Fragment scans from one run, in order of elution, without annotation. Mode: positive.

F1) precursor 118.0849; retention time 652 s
118.0849|10000 76.9319|407

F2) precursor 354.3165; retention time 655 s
331.2989|10000 313.2835|2551 313.9664|1548 323.6911|1548 332.2976|1548 185.1594|1255 117.0740|1171 250.0449|1130 332.1029|1088 333.2966|1004 213.8851|963 89.0394|879 278.9457|879 314.2773|837 349.1808|837 97.0994|795 293.2295|753 240.9189|711 312.0407|711 311.2756|586 149.0905|502

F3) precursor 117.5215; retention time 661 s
76.9301|10000

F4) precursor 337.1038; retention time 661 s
337.1054|10000 309.8759|2239 265.9603|1891 261.0267|1592 237.1011|1393 310.0534|1294 329.8926|1294 82.9416|1194 315.8685|1194 205.9982|1144 189.0545|1045 311.9219|1045 314.8187|995 253.8630|895 310.8285|846 288.8626|796 309.6929|647 308.9026|597 335.2126|547

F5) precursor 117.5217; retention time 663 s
74.9372|10000

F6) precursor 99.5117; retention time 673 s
97.0082|10000 88.0208|4688 88.0055|3828 97.0268|2344 86.9984|1875

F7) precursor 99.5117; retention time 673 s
99.5121|10000 97.0078|7500 88.9987|3000 90.5264|2285

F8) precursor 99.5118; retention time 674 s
97.0088|10000 88.0047|2632 90.9446|1842

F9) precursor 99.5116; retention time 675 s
98.0068|10000 97.0089|9033 96.0138|8550 87.9953|6611 78.9969|3386

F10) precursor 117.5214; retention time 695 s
76.9316|10000 109.0154|7778

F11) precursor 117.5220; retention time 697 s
110.9566|10000 89.0394|4652 112.9520|4419

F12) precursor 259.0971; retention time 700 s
259.0940|10000 244.0749|1869 229.0433|1315 217.0349|903 205.0546|883 172.0882|718 203.0287|718 242.1263|616 243.0677|616 203.0639|595 217.0848|595 187.0347|555 227.0689|555 116.0544|493 210.8848|472 230.8871|472 213.0500|452 189.0869|431 135.9669|411 177.0504|390 189.0565|390 252.9615|390

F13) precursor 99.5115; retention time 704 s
97.0085|10000 98.0048|6787 89.0021|6069

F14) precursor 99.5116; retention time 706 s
97.0097|10000 88.0043|5596 87.9892|3486 91.0057|2844 97.9937|2751

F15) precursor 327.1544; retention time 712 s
261.8929|10000 279.9037|6455 233.8936|2815 251.9110|2281 256.8867|1748 286.1167|1699 252.0814|1602 262.8973|1554 271.0942|1456 263.8894|1407 252.8731|1359 285.1077|1359 298.9805|1359 200.8564|1311 209.0602|1311 217.8855|1262 215.8933|1165 303.9005|1165 184.8873|1116 217.0376|1116 229.0860|1116 252.9018|1116

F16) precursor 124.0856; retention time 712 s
124.0856|10000 115.9623|106

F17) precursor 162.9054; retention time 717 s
162.9071|10000 117.9767|1344 119.9755|1093 93.0694|714 149.0920|714

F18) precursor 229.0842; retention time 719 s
229.0860|10000 175.0402|1465 119.9713|1210 191.8919|955 213.0471|923 225.0587|923 127.0283|892 181.9722|892 163.9557|796 186.9640|764 201.0894|764 115.0758|732 169.0649|732 214.0622|732 185.0572|701 187.0760|669 143.9870|637 159.0415|637 204.9909|637 147.0314|605 184.8769|605 145.9522|541

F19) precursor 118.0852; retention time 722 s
118.0843|10000 104.9859|497

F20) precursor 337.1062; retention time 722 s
337.1024|10000 335.2518|1292 180.8989|1250 204.8297|1208 332.8817|1166 273.8795|1083 220.0224|792 189.9972|750 184.8884|709 222.0037|709 321.3127|667 252.9538|583

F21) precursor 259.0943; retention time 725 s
259.0970|10000 243.0630|1938 229.0438|1256 117.9612|1013 205.0453|947 200.0414|837 235.8883|749 245.0693|705 80.9967|661 252.9117|661 177.0486|639 244.0700|507 243.8952|485 161.0568|441 230.8892|441 159.0409|418 199.0987|396 227.0759|396 241.0845|396 240.1973|352 226.0578|331 220.8789|308

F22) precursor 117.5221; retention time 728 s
94.9451|10000 112.9556|7674 111.9523|4884 100.0240|4186

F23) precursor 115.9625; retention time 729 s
115.9647|10000 74.9385|6981

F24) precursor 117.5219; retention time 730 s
100.1107|10000

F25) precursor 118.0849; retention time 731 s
118.0856|10000 94.9405|345

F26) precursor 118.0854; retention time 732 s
118.0853|10000 94.9405|2411

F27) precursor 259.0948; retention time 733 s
259.0971|10000 229.0456|1898 235.9016|1646 227.0750|1544 205.0455|1342 201.7824|1114 231.0726|988 217.0462|937 190.0559|911 176.9995|886 240.1957|836 253.9033|658 199.0709|633 243.0647|582 149.0544|557 210.8804|557 176.0693|532 230.0249|532 244.0683|532 139.9877|481 236.0170|481 257.1882|481

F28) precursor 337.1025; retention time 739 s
337.1046|10000 180.9149|1401 243.1028|1136 258.8661|1136 198.0813|1099 87.0656|909 197.0490|871 335.1747|871 320.1438|833 243.0540|682 244.8451|682 308.8679|682 335.2102|682 296.1457|644 333.8596|606 243.0152|568 315.8700|568 271.2721|530 319.2610|530

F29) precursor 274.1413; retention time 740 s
202.0854|10000 172.0731|6416 256.1278|5668 148.0866|4624 226.0837|4028 160.0704|3880 187.9848|3880 271.8505|3880 144.0846|3580 256.9152|3134 253.8621|2984 272.2552|2984 272.1837|2834 149.0863|2536 203.0927|2536 224.1047|2388 226.0323|2089 190.1293|1641

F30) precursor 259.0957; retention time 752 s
259.0928|10000 229.0536|1924 90.9776|1022 227.0707|902 216.1111|782 244.0742|662 253.8926|641 230.0519|601 253.9125|601 213.0359|541 228.0413|541 228.0740|541 183.8474|521 183.0990|501 169.1470|481 171.0815|481 202.0314|481 129.0647|441 145.0608|441 187.0280|441 200.9031|441 215.0291|441

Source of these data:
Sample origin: Citrus sinensis
Acquired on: maXis 4G
Preparation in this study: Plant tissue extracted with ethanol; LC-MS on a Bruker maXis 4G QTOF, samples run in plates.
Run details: genotype: rootstock: Cleopatra Mandarin; hlb disease rating: 3; material: Roots; strain: Temple
Project: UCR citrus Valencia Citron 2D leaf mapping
